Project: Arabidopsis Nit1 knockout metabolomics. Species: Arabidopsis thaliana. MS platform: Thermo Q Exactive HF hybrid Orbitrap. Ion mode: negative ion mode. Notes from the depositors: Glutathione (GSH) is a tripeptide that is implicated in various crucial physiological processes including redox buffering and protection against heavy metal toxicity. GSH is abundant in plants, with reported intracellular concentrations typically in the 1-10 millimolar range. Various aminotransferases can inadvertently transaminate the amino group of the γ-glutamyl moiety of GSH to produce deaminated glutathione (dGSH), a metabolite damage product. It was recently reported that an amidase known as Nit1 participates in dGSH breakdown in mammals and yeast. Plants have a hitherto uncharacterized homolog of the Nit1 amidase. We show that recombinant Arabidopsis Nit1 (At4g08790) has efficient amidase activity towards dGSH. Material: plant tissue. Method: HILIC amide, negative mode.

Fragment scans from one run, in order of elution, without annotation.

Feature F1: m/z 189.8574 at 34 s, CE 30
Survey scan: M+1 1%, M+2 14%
61.987 | 195; 143.864 | 1000; 161.875 | 453; 189.858 | 111

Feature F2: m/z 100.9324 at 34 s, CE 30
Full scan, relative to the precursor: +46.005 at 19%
59.012 | 11; 73.028 | 10; 100.932 | 1000

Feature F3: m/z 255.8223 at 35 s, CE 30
219.845 | 1000; 255.823 | 47

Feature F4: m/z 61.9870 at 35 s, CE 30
61.987 | 1000

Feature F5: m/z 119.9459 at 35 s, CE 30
61.987 | 1000

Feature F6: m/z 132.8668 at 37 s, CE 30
71.012 | 25; 115.003 | 55; 132.867 | 1000

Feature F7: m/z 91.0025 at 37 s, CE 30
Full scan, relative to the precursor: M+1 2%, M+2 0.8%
58.124 | 875; 76.997 | 1000

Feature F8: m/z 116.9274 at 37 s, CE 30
73.028 | 9; 99.925 | 178; 116.927 | 1000

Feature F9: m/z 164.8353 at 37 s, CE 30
59.013 | 12; 61.987 | 64; 75.008 | 13; 121.028 | 104; 164.836 | 1000

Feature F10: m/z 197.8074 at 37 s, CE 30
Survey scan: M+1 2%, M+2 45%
160.841 | 340; 162.838 | 864; 197.808 | 1000

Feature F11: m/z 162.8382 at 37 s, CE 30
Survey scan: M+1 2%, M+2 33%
61.987 | 229; 162.838 | 1000

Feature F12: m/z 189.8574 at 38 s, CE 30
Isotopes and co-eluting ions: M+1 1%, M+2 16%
61.987 | 208; 101.951 | 47; 143.864 | 1000; 161.875 | 458; 189.858 | 169
